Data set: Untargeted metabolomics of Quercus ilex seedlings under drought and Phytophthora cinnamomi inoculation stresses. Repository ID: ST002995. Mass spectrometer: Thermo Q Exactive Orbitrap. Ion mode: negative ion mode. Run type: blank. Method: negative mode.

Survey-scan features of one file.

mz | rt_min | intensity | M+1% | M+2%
309.9009 | 13.24 | 1.3e6 | - | -
194.8595 | 13.24 | 1.0e6 | - | -
232.9146 | 13.24 | 9.8e5 | - | -
238.8805 | 13.24 | 8.6e5 | - | -
514.8923 | 13.24 | 7.5e5 | - | -
259.9333 | 13.24 | 7.4e5 | - | -
284.8860 | 13.24 | 7.1e5 | - | -
243.9174 | 13.24 | 6.7e5 | - | -
421.9142 | 13.24 | 6.5e5 | - | -
398.8569 | 13.24 | 5.4e5 | - | -
308.9208 | 13.24 | 4.9e5 | - | -
460.9170 | 13.24 | 4.6e5 | - | -
311.9047 | 13.24 | 4.0e5 | - | -
314.9523 | 13.24 | 3.8e5 | - | -
234.9114 | 13.24 | 3.5e5 | - | -
410.9345 | 13.24 | 3.3e5 | - | -
425.9083 | 13.24 | 3.0e5 | - | -
376.9076 | 13.24 | 2.5e5 | - | -
300.8510 | 13.24 | 2.2e5 | - | -
309.8792 | 13.24 | 2.2e5 | - | -
176.8260 | 13.25 | 2.6e6 | - | -
178.9629 | 13.25 | 1.3e6 | - | -
132.9000 | 13.25 | 1.2e6 | - | -
213.9105 | 13.25 | 9.8e5 | - | -
347.8924 | 13.25 | 6.9e5 | - | -
199.8499 | 13.25 | 6.4e5 | - | -
175.8281 | 13.25 | 4.6e5 | - | -
327.9205 | 13.25 | 4.3e5 | - | -
231.8844 | 13.25 | 2.7e6 | - | -
102.9566 | 13.25 | 2.0e6 | - | -
353.8398 | 13.25 | 1.5e6 | - | -
233.8817 | 13.25 | 1.1e6 | - | -
255.8219 | 13.25 | 1.0e6 | - | -
257.8189 | 13.25 | 1.0e6 | - | -
167.8366 | 13.25 | 9.4e5 | - | -
262.7687 | 13.25 | 8.8e5 | - | -
260.7716 | 13.25 | 8.4e5 | - | -
137.8916 | 13.25 | 8.4e5 | - | -
232.8332 | 13.25 | 7.7e5 | - | -
228.6057 | 13.25 | 4.4e5 | - | -
214.7827 | 13.25 | 4.2e5 | - | -
157.8625 | 13.26 | 1.1e6 | - | -
154.8984 | 13.26 | 1.0e6 | - | -
169.8339 | 13.26 | 8.9e5 | - | -
291.7858 | 13.26 | 6.5e5 | - | -
269.8763 | 13.26 | 5.4e5 | - | -
264.7661 | 13.26 | 5.3e5 | - | -
282.8761 | 13.26 | 4.9e5 | - | -
225.3695 | 13.26 | 4.4e5 | - | -
152.9860 | 13.26 | 4.4e5 | - | -
276.8838 | 13.26 | 3.9e5 | - | -
330.8607 | 13.26 | 3.0e5 | - | -
162.8388 | 13.26 | 3.1e6 | - | -
132.9462 | 13.26 | 2.7e6 | - | -
208.9525 | 13.26 | 1.7e6 | - | -
207.8366 | 13.26 | 1.6e6 | - | -
111.9750 | 13.26 | 1.5e6 | - | -
205.8394 | 13.26 | 1.4e6 | - | -
175.9810 | 13.26 | 1.3e6 | - | -
79.9572 | 13.26 | 1.2e6 | - | -
222.8296 | 13.26 | 1.1e6 | - | -
164.8359 | 13.26 | 1.0e6 | - | -
268.8698 | 13.26 | 1.0e6 | - | -
257.8111 | 13.26 | 8.5e5 | - | -
224.8267 | 13.26 | 8.3e5 | - | -
159.9650 | 13.26 | 8.1e5 | - | -
108.9965 | 13.26 | 8.0e5 | - | -
156.8952 | 13.26 | 7.8e5 | - | -
230.9046 | 13.26 | 7.8e5 | - | -
104.9537 | 13.26 | 7.3e5 | - | -
344.8759 | 13.26 | 7.2e5 | - | -
293.7826 | 13.26 | 6.9e5 | - | -
94.9250 | 13.26 | 5.9e5 | - | -
172.8423 | 13.26 | 5.8e5 | - | -
206.8696 | 13.26 | 5.7e5 | - | -
288.8927 | 13.26 | 5.4e5 | - | -
95.9521 | 13.26 | 4.9e5 | - | -
209.8335 | 13.26 | 4.5e5 | - | -
112.4150 | 13.26 | 4.1e5 | - | -
295.8889 | 13.26 | 4.0e5 | - | -
294.8331 | 13.26 | 3.8e5 | - | -
234.8310 | 13.26 | 3.6e5 | - | -
80.9747 | 13.26 | 3.4e5 | - | -
246.9502 | 13.27 | 3.3e6 | - | -
160.8416 | 13.27 | 2.8e6 | - | -
168.9341 | 13.27 | 2.8e6 | - | -
181.9470 | 13.27 | 2.7e6 | - | -
156.9250 | 13.27 | 2.5e6 | - | -
328.9113 | 13.27 | 1.6e6 | - | -
126.9528 | 13.27 | 1.3e6 | - | -
119.9465 | 13.27 | 1.3e6 | - | -
112.4042 | 13.27 | 1.2e6 | - | -
113.5710 | 13.27 | 1.2e6 | - | -
126.9050 | 13.27 | 1.1e6 | - | -
92.9279 | 13.27 | 1.1e6 | - | -
271.8323 | 13.27 | 1.1e6 | - | -
123.0120 | 13.27 | 1.0e6 | - | -
350.8929 | 13.27 | 9.8e5 | - | -
94.9807 | 13.27 | 8.4e5 | - | -
188.8658 | 13.27 | 8.4e5 | - | -
